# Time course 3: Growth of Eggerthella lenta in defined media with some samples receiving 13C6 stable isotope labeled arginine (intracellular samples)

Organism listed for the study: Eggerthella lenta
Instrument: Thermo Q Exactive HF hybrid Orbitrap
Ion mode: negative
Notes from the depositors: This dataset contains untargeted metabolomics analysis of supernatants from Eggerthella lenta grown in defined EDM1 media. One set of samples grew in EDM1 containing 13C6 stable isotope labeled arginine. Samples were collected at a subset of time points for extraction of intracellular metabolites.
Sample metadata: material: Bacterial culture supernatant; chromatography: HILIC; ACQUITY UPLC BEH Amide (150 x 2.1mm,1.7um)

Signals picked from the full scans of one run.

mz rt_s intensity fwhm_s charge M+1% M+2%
241.828 145 2.0e4 8 - - -
281.950 145 1.0e4 21 - - -
171.932 145 9.9e3 12 - - -
331.807 145 8.8e3 5 - - -
103.950 145 8.5e3 4 - - -
434.845 145 8.5e3 14 - - -
319.827 145 7.9e3 16 - - -
122.976 145 7.3e3 24 - - -
331.932 145 6.8e3 8 - - -
241.966 146 1.7e4 10 - - -
118.926 146 8.3e3 5 - - -
241.969 147 1.8e4 19 - - -
256.822 147 1.1e4 33 - - -
116.058 147 8.1e3 10 - - -
124.984 147 7.7e3 9 - - -
173.082 147 6.9e3 5 - - -
190.918 147 1.7e4 18 - - -
118.927 147 1.2e4 67 - - -
65.014 147 1.1e4 24 - - -
339.200 147 1.0e4 13 - - -
150.934 147 9.0e3 6 - - -
352.853 147 8.8e3 18 - - -
343.894 147 8.0e3 13 - - -
121.030 148 5.4e4 99 - - -
91.006 148 3.8e4 6 - - -
146.941 148 2.1e4 37 - - -
258.819 148 1.2e4 17 - - -
299.866 148 1.0e4 33 - - -
176.039 148 9.8e3 21 - - -
88.009 148 9.5e3 22 - - -
208.044 148 8.3e3 6 - - -
140.986 149 5.4e4 18 - - -
234.856 149 7.8e3 8 - - -
114.990 149 1.1e4 9 - - -
100.905 149 8.8e3 18 - - -
178.904 150 1.0e4 10 - - -
223.912 150 9.8e3 4 - - -
61.997 151 4.7e4 16 - - -
277.184 151 1.0e4 16 - - -
185.093 151 8.8e3 5 - - -
125.899 151 8.5e3 14 - - -
159.066 151 6.8e3 5 - - -
214.938 152 2.8e4 20 - - -
113.007 152 2.7e4 36 - - -
146.972 152 2.3e4 12 - - -
212.132 152 2.3e4 21 - - -
231.996 152 1.7e4 14 - - -
214.892 152 1.5e4 6 - - -
192.911 152 1.4e4 21 - - -
139.873 152 9.7e3 39 - - -
253.093 152 2.6e4 6 - - -
235.909 152 1.1e4 31 - - -
407.827 152 1.1e4 26 - - -
101.981 152 1.0e4 19 - - -
291.200 152 7.8e3 10 - - -
385.873 152 7.4e3 8 - - -
214.865 152 6.9e3 5 - - -
184.890 153 1.1e4 39 - - -
358.826 153 1.1e4 6 - - -
297.869 153 1.1e4 29 - - -
127.015 153 9.7e3 14 - - -
329.810 153 8.6e3 10 - - -
462.802 153 8.3e3 11 - - -
389.799 153 6.8e3 5 - - -
300.920 154 1.3e4 30 - - -
241.913 154 1.2e4 25 - - -
165.075 154 1.1e4 8 - - -
501.782 154 9.7e3 10 - - -
342.836 154 9.2e3 7 - - -
338.841 154 8.4e3 4 - - -
235.994 154 7.2e3 17 - - -
135.011 154 6.6e4 6 - - -
140.986 154 5.1e4 7 - - -
116.038 154 8.0e3 7 - - -
189.889 155 7.6e3 8 - - -
134.014 156 1.7e4 8 - - -
467.803 156 1.1e4 28 - - -
186.114 156 1.1e4 55 - - -
245.903 156 1.1e4 10 - - -
98.949 157 5.3e4 229 - - -
378.811 157 1.2e4 35 - - -
143.952 157 1.1e4 12 - - -
337.862 157 1.1e4 5 - - -
116.999 157 9.2e3 4 - - -
246.895 157 8.0e3 4 - - -
196.853 157 7.3e3 4 - - -
388.876 157 6.9e3 5 - - -
425.814 158 1.1e4 6 - - -
110.934 158 8.5e3 7 - - -
190.881 158 2.8e4 63 - - -
236.930 158 2.6e4 57 - - -
132.015 158 1.8e4 6 - - -
158.046 158 8.3e3 16 - - -
105.970 158 8.0e3 16 - - -
133.012 159 5.2e4 4 - - -
214.823 159 2.8e4 33 - - -
469.782 159 7.5e3 8 - - -
131.035 160 3.4e4 11 - - -
190.975 160 2.3e4 12 - - -
214.935 160 2.0e4 12 - - -
231.866 160 1.5e4 31 - - -
216.885 160 1.1e4 4 - - -
115.015 160 1.1e4 16 - - -
187.894 160 8.0e3 4 - - -
91.000 160 1.7e4 13 - - -
136.895 160 1.1e4 21 - - -
216.871 160 1.0e4 13 - - -
101.941 160 8.3e3 23 - - -
343.894 162 8.8e3 12 - - -
179.015 163 2.6e4 17 - - -
212.087 163 1.5e4 10 - - -
206.155 163 9.6e3 18 - - -
193.070 163 9.3e3 18 - - -
385.846 163 1.1e4 23 - - -
103.040 163 9.7e3 32 - - -
297.869 163 8.4e3 3 - - -
127.015 163 8.0e3 14 - - -
193.932 163 7.5e3 9 - - -
91.030 163 7.4e3 17 - - -
172.958 163 7.1e3 5 - - -
189.908 163 7.0e3 4 - - -
134.014 164 7.0e4 20 - - -
61.010 164 5.9e4 29 - - -
196.008 164 3.5e4 18 - - -
110.025 164 1.0e4 54 - - -
83.025 164 9.7e3 14 - - -
121.004 164 7.0e3 8 - - -
151.023 165 2.6e4 18 - - -
252.981 165 9.1e3 12 - - -
165.895 165 8.3e3 11 - - -
159.009 166 1.9e4 17 - - -
195.011 166 1.6e4 17 - - -
119.017 166 9.0e3 25 - - -
262.856 166 7.8e3 7 - - -
188.888 166 7.0e3 5 - - -
90.988 167 5.5e4 31 - - -
146.906 167 2.0e4 43 - - -
150.934 167 1.1e4 18 - - -
143.933 167 9.6e3 14 - - -
391.871 167 9.6e3 47 - - -
242.176 167 7.6e3 17 - - -
105.970 167 7.5e3 8 - - -
385.874 167 7.1e3 6 - - -
113.989 168 4.4e4 88 - - -
203.021 168 2.9e4 15 - - -
248.025 168 1.7e4 12 - - -
190.878 168 1.7e4 16 - - -
117.000 168 1.6e4 14 - - -
231.995 168 1.4e4 26 - - -
150.026 168 1.4e4 16 - - -
177.019 168 1.2e4 18 - - -
241.966 168 1.2e4 14 - - -
219.010 168 1.1e4 16 - - -
228.884 168 9.1e3 17 - - -
165.929 168 8.4e3 25 - - -
364.862 168 8.2e3 5 - - -
124.982 168 8.2e3 15 - - -
170.046 168 7.1e3 16 - - -
263.853 169 2.6e4 34 - - -
201.983 169 2.3e4 29 - - -
178.018 169 2.1e4 19 - - -
106.017 169 1.7e4 15 - - -
161.007 169 1.4e4 18 - - -
246.009 169 1.3e4 20 - - -
168.013 169 1.3e4 18 - - -
273.883 169 1.2e4 31 - - -
277.184 169 1.0e4 20 - - -
180.973 169 9.9e3 4 - - -
118.005 169 8.6e3 16 - - -
128.016 169 8.5e3 5 - - -
288.914 169 8.1e3 8 - - -
339.200 169 7.7e3 12 - - -
159.066 169 7.3e3 11 - - -
221.026 169 7.1e3 8 - - -
235.860 169 7.0e3 20 - - -
88.009 169 5.8e4 27 - - -
160.936 169 4.7e4 34 - - -
112.989 169 2.8e4 8 - - -
152.001 169 2.2e4 24 - - -
103.025 169 1.4e4 13 - - -
150.002 169 1.2e4 37 - - -
131.019 169 1.2e4 14 - - -
102.933 169 1.0e4 10 - - -
237.886 169 8.1e3 7 - - -
132.016 170 6.4e4 16 - - -
138.988 170 3.4e4 26 - - -
112.963 170 3.3e4 25 - - -
202.998 170 3.3e4 35 - - -
205.840 170 3.2e4 77 - - -
107.013 170 2.9e4 20 - - -
212.019 170 2.3e4 24 - - -
238.913 170 2.2e4 24 - - -
249.021 170 1.5e4 10 - - -
60.014 170 1.4e4 18 - - -
158.012 170 1.4e4 22 - - -
367.858 170 1.3e4 23 - - -
62.985 170 1.3e4 20 - - -
255.903 170 1.2e4 13 - - -
100.905 170 1.2e4 10 - - -
131.014 170 9.3e3 13 - - -
136.040 170 9.2e3 14 - - -
128.009 170 9.1e3 39 - - -
220.873 170 8.8e3 30 - - -
240.856 170 8.6e3 10 - - -
174.964 170 7.4e3 6 - - -
337.862 170 7.4e3 11 - - -
84.009 171 2.6e4 80 - - -
247.005 171 2.5e4 20 - - -
151.020 171 1.5e4 19 - - -
117.000 171 1.4e4 13 - - -
176.023 171 1.1e4 15 - - -
150.023 171 1.0e4 19 - - -
184.993 171 9.9e3 23 - - -
115.021 171 8.7e3 15 - - -
279.961 171 7.5e3 10 - - -
237.916 171 7.1e3 6 - - -
140.986 172 5.8e4 39 - - -
299.829 172 1.1e4 29 - - -
160.011 172 8.3e3 9 - - -
232.764 172 7.3e3 7 - - -
91.000 174 1.9e4 5 - - -
106.010 174 7.5e3 16 - - -
187.935 174 7.2e3 5 - - -
190.918 175 1.5e4 11 - - -
159.939 175 1.2e4 29 - - -
467.803 175 7.2e3 6 - - -
177.913 175 6.9e3 4 - - -
207.837 175 3.0e4 69 - - -
112.981 175 1.5e4 5 - - -
150.916 175 1.3e4 19 - - -
385.833 175 1.1e4 65 - - -
242.888 175 1.1e4 18 - - -
164.984 175 1.1e4 4 - - -
170.009 175 1.0e4 14 - - -
127.870 175 9.0e3 16 - - -
216.871 175 8.9e3 17 - - -
309.047 175 8.5e3 13 - - -
165.929 175 8.3e3 8 - - -
136.893 175 8.2e3 8 - - -
121.004 175 8.0e3 12 - - -
196.853 175 7.1e3 10 - - -
183.082 176 1.0e4 11 - - -
212.979 176 8.4e3 7 - - -
146.973 177 1.7e4 19 - - -
188.888 177 1.0e4 38 - - -
164.035 177 9.0e3 10 - - -
128.038 177 8.5e3 3 - - -
102.933 177 7.4e3 5 - - -
212.016 178 1.4e4 14 - - -
301.826 178 1.0e4 30 - - -
330.808 178 9.1e3 8 - - -
343.820 178 8.6e3 33 - - -
252.981 178 8.5e3 22 - - -
277.877 178 8.4e3 12 - - -
190.939 178 1.2e4 8 - - -
235.909 179 8.7e3 28 - - -
119.908 179 7.9e3 10 - - -
425.814 180 9.0e3 11 - - -
385.874 180 8.0e3 14 - - -
133.012 181 5.9e4 12 - - -
61.980 181 5.2e4 22 - - -
103.920 181 3.1e4 16 - - -
112.964 181 3.1e4 21 - - -
212.063 181 1.5e4 13 - - -
223.908 181 1.1e4 6 - - -
130.059 181 6.8e3 6 - - -
146.907 182 1.6e4 16 - - -
390.838 182 9.3e3 5 - - -
110.934 182 8.7e3 8 - - -
277.906 182 8.2e3 7 - - -
297.827 182 1.0e4 45 - - -
232.764 182 9.3e3 10 - - -
162.940 182 7.4e3 13 - - -
142.944 182 7.2e3 7 - - -
100.040 182 7.1e3 9 - - -
214.824 183 2.2e4 13 - - -
241.828 183 1.3e4 20 - - -
102.933 183 1.1e4 7 - - -
171.066 183 9.3e3 12 - - -
335.862 183 9.2e3 8 - - -
288.913 183 9.2e3 8 - - -
116.013 183 7.5e3 22 - - -
246.895 183 7.5e3 5 - - -
165.023 184 3.4e4 27 - - -
364.862 184 7.0e3 13 - - -
61.997 184 4.8e4 8 - - -
113.007 184 2.9e4 8 - - -
212.131 184 2.4e4 21 - - -
216.884 184 1.3e4 10 - - -
216.935 184 9.4e3 4 - - -
115.015 184 8.8e3 10 - - -
329.810 184 7.6e3 8 - - -
119.025 184 7.6e3 7 - - -
231.998 185 1.6e4 35 - - -
106.009 185 6.9e3 10 - - -
91.000 186 1.8e4 10 - - -
385.847 187 9.5e3 9 - - -
62.985 187 9.2e3 41 - - -
90.987 188 5.2e4 10 - - -
132.016 188 2.3e4 8 - - -
184.915 188 1.1e4 27 - - -
207.051 188 1.0e4 21 - - -
136.894 188 1.0e4 10 - - -
277.877 188 9.6e3 9 - - -
175.981 188 9.0e3 7 - - -
143.054 188 8.4e3 21 - - -
227.895 188 9.5e3 20 - - -
136.040 188 7.7e3 6 - - -
91.020 189 4.3e4 4 - - -
202.002 189 8.4e3 5 - - -
102.933 189 8.3e3 10 - - -
162.983 189 7.9e3 5 - - -
187.814 190 1.5e4 44 - - -
270.943 190 1.2e4 41 - - -
378.811 190 1.0e4 56 - - -
245.903 190 9.2e3 9 - - -
343.894 190 9.0e3 17 - - -
249.849 190 7.9e3 8 - - -
235.860 190 7.0e3 17 - - -
212.087 190 1.4e4 16 - - -
214.892 190 1.2e4 15 - - -
156.030 190 8.6e3 17 - - -
159.939 190 8.6e3 17 - - -
215.010 190 8.0e3 40 - - -
187.871 190 7.8e3 10 - - -
90.988 191 4.8e4 6 - - -
216.819 191 7.7e3 20 - - -
467.803 191 7.4e3 7 - - -
291.160 192 7.2e3 17 - - -
172.958 192 7.2e3 9 - - -
130.059 193 7.6e3 8 - - -
98.939 193 1.6e4 79 - - -
104.928 193 1.3e4 60 - - -
251.060 193 1.2e4 50 - - -
242.888 193 1.2e4 18 - - -
257.857 193 9.8e3 9 - - -
385.846 193 9.4e3 30 - - -
128.038 193 9.0e3 4 - - -
189.940 194 7.9e3 13 - - -
161.057 194 7.8e3 14 - - -
112.964 195 2.6e4 11 - - -
390.838 195 8.2e3 12 - - -
146.941 196 1.6e4 24 - - -
176.039 196 8.7e3 8 - - -
201.906 196 7.6e3 7 - - -
190.979 197 2.2e4 8 - - -
146.972 197 1.8e4 11 - - -
164.035 197 1.2e4 12 - - -
187.889 197 9.6e3 13 - - -
148.970 197 8.8e3 11 - - -
319.889 197 8.6e3 33 - - -
218.882 197 7.9e3 5 - - -
316.833 197 7.0e3 7 - - -
91.019 197 4.6e4 9 - - -
103.920 197 4.0e4 11 - - -
236.930 197 2.8e4 23 - - -
113.007 197 2.7e4 11 - - -
214.936 197 2.3e4 10 - - -
212.130 197 2.0e4 14 - - -
231.994 197 1.7e4 14 - - -
210.867 197 1.5e4 16 - - -
187.929 197 1.1e4 5 - - -
189.905 197 1.0e4 9 - - -
339.200 197 1.0e4 19 - - -
83.025 197 9.9e3 47 - - -
261.813 197 9.6e3 10 - - -
352.853 197 8.5e3 17 - - -
242.176 197 8.4e3 25 - - -
102.933 197 7.9e3 7 - - -
434.845 197 7.9e3 8 - - -
140.983 197 7.3e3 11 - - -
191.929 198 2.7e4 47 - - -
112.040 198 1.1e4 21 - - -
291.200 198 1.0e4 14 - - -
484.791 198 9.6e3 5 - - -
288.913 198 9.5e3 15 - - -
121.004 198 9.0e3 5 - - -
309.047 198 8.4e3 4 - - -
237.886 198 8.4e3 22 - - -
90.987 199 5.2e4 7 - - -
125.036 199 7.4e3 11 - - -
240.856 200 1.0e4 20 - - -
61.997 201 4.4e4 12 - - -
168.990 201 1.2e4 50 - - -
118.005 201 1.2e4 78 - - -
143.952 201 9.6e3 26 - - -
198.062 201 9.1e3 6 - - -
276.018 201 8.9e3 8 - - -
115.944 201 8.5e3 45 - - -
314.818 201 8.4e3 23 - - -
335.836 201 7.3e3 6 - - -
171.043 202 2.5e4 7 - - -
223.900 202 1.2e4 77 - - -
173.040 202 7.9e3 5 - - -
101.952 202 6.9e3 7 - - -
90.989 203 3.7e4 8 - - -
61.980 203 3.0e4 8 - - -
214.825 203 2.0e4 8 - - -
216.872 203 7.4e3 8 - - -
146.970 204 1.7e4 3 - - -
